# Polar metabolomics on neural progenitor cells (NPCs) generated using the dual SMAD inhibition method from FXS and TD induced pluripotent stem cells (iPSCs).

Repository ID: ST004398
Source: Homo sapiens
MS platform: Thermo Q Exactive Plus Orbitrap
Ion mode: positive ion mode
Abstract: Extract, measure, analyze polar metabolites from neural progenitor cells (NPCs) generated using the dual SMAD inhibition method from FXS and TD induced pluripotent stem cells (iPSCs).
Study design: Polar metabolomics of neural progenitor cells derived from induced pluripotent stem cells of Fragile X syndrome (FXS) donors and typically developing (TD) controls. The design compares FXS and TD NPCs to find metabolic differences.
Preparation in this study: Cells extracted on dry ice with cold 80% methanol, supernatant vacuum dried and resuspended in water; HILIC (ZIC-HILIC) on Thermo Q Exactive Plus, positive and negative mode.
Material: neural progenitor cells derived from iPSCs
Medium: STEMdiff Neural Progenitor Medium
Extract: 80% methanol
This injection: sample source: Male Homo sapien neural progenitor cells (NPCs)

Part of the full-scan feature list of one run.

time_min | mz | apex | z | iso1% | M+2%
1.62 | 243.099 | 5.2e4 | - | - | -
1.62 | 131.064 | 5.2e4 | - | - | -
1.62 | 256.169 | 5.1e4 | - | - | -
1.62 | 171.143 | 5.1e4 | - | - | -
1.62 | 127.062 | 5.1e4 | - | - | -
1.62 | 181.097 | 5.0e4 | - | - | -
1.62 | 154.061 | 4.8e4 | - | - | -
1.62 | 125.090 | 3.9e4 | - | - | -
1.62 | 316.188 | 3.8e4 | - | - | -
1.62 | 267.159 | 3.7e4 | - | - | -
1.62 | 119.061 | 3.7e4 | - | - | -
1.64 | 175.131 | 3.9e4 | - | - | -
1.66 | 277.095 | 3.3e4 | - | - | -
1.69 | 98.080 | 1.2e5 | - | - | -
1.69 | 123.081 | 3.9e4 | - | - | -
1.69 | 424.363 | 3.5e4 | - | - | -
1.71 | 185.154 | 4.2e4 | - | - | -
1.71 | 408.272 | 4.2e4 | - | - | -
1.74 | 199.217 | 5.5e4 | - | - | -
1.74 | 169.122 | 4.4e4 | - | - | -
1.74 | 188.129 | 3.6e4 | - | - | -
1.78 | 754.835 | 8.6e4 | - | - | -
1.81 | 797.530 | 4.6e5 | 1 | 50 | -
1.81 | 766.561 | 3.7e5 | 1 | 42 | -
1.81 | 820.605 | 2.2e5 | - | - | -
1.81 | 769.508 | 1.3e5 | - | - | -
1.81 | 813.503 | 1.2e5 | - | - | -
1.81 | 740.159 | 9.6e4 | - | - | -
1.81 | 517.430 | 6.0e4 | - | - | -
1.81 | 308.091 | 4.6e4 | - | - | -
1.83 | 311.258 | 5.3e5 | 1 | 21 | -
1.83 | 337.274 | 4.3e5 | 1 | 21 | -
1.83 | 313.274 | 3.7e5 | - | - | -
1.83 | 365.305 | 1.9e5 | - | - | -
1.83 | 764.542 | 1.9e5 | - | - | -
1.83 | 749.532 | 1.8e5 | - | - | -
1.83 | 341.305 | 1.4e5 | - | - | -
1.83 | 367.320 | 1.4e5 | - | - | -
1.83 | 818.588 | 1.3e5 | - | - | -
1.83 | 810.527 | 1.0e5 | - | - | -
